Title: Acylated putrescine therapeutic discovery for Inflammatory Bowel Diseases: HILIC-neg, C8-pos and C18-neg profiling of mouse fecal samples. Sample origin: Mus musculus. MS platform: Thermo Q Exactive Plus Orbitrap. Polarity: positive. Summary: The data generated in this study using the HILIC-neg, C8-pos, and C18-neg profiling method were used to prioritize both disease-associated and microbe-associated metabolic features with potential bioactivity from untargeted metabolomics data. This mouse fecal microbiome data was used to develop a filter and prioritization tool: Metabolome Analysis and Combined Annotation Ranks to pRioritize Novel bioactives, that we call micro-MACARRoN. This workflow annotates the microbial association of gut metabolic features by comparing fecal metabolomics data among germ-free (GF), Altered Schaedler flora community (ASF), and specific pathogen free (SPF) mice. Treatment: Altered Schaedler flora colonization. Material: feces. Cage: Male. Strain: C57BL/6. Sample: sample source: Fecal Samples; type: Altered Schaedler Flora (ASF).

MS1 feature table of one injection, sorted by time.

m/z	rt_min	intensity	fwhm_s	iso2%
930.655	9.57	2.2e5	4	-
679.431	9.59	4.1e5	4	-
894.701	9.59	2.4e5	4	-
704.616	9.60	6.9e5	4	-
682.635	9.60	7.0e5	4	-
808.664	9.61	2.4e5	3	-
628.588	9.62	1.2e6	6	-
635.501	9.63	8.5e5	5	13
787.669	9.63	5.6e5	4	16
341.305	9.63	4.2e5	6	-
832.610	9.64	2.6e5	5	29
313.274	9.65	7.8e5	9	-
601.517	9.65	9.5e5	4	-
721.594	9.65	3.4e5	6	-
580.603	9.65	2.5e5	4	-
596.561	9.66	3.5e5	4	-
830.708	9.67	8.6e5	4	18
813.685	9.68	5.6e5	4	16
626.591	9.68	2.6e5	4	-
603.533	9.68	3.6e5	4	-
676.622	9.70	7.1e5	4	10
654.640	9.70	7.0e5	4	11
882.701	9.72	6.6e5	5	-
600.572	9.72	3.3e5	4	-
620.598	9.72	2.0e5	4	-
860.719	9.73	4.7e5	5	-
612.575	9.73	2.5e5	5	-
567.456	9.74	3.3e5	5	-
536.438	9.74	3.1e5	4	-
622.613	9.74	3.0e5	4	-
813.568	9.74	3.3e5	5	18
861.722	9.74	2.7e5	5	-
644.595	9.75	3.1e5	4	-
640.588	9.75	8.3e5	4	8
850.675	9.76	3.3e5	4	-
688.622	9.77	2.6e5	6	18
950.931	9.78	3.3e5	5	-
666.640	9.78	2.7e5	5	-
686.607	9.79	2.8e5	4	-
627.533	9.79	2.1e5	4	-
664.624	9.79	2.0e5	4	-
648.629	9.80	2.9e5	4	-
648.573	9.80	4.6e5	4	12
670.612	9.80	3.9e5	4	13
449.154	9.80	3.3e5	126	-
545.541	9.80	8.8e5	3	9
596.598	9.81	7.3e5	4	9
579.571	9.82	2.7e5	4	-
629.549	9.83	3.3e5	4	-
775.564	9.84	4.3e5	3	16
551.540	9.84	8.9e5	4	8
568.567	9.84	3.8e5	4	-
784.624	9.84	3.3e5	3	14
770.609	9.84	2.4e5	3	16
517.429	9.85	2.4e5	5	-
624.629	9.85	3.1e5	6	-
646.611	9.85	2.7e5	5	-
496.509	9.85	2.6e5	4	-
582.582	9.85	2.4e5	4	-
376.297	9.85	2.2e5	103	-
561.522	9.86	4.0e5	5	-
570.525	9.87	9.5e5	3	9
575.480	9.87	8.4e5	3	9
539.540	9.87	2.3e5	5	-
584.541	9.87	2.8e5	3	-
714.640	9.88	3.2e5	3	-
719.595	9.88	2.5e5	3	23
671.559	9.89	4.6e5	6	15
666.604	9.89	2.8e5	7	-
644.595	9.89	4.4e5	4	-
622.613	9.89	1.0e6	4	-
716.653	9.89	2.7e5	5	-
691.641	9.90	1.1e6	4	5
896.717	9.92	8.5e5	4	18
599.538	9.92	3.3e5	4	-
874.735	9.92	6.7e5	4	18
847.642	9.92	2.4e5	4	16
465.467	9.93	8.7e5	4	6
720.648	9.93	3.7e5	4	-
698.666	9.93	3.5e5	4	14
487.449	9.94	4.3e5	4	-
656.583	9.95	3.8e5	6	-
661.538	9.96	2.0e5	5	-
688.622	9.97	4.9e5	4	-
666.640	9.97	4.8e5	4	-
658.611	9.97	2.6e5	4	-
835.644	9.97	2.6e5	4	-
685.413	9.97	7.0e5	3	15
702.637	9.97	4.5e5	4	-
680.655	9.97	3.1e5	4	-
636.629	9.97	2.8e5	5	-
670.444	9.97	2.4e5	4	-
669.441	9.98	5.9e5	3	-
605.548	9.99	3.5e5	4	-
652.660	9.99	4.4e5	4	13
674.642	9.99	2.5e5	3	-
607.566	10.00	1.1e6	5	-
587.537	10.01	6.6e5	4	8
565.555	10.01	4.2e5	5	10
582.582	10.01	2.4e5	4	-
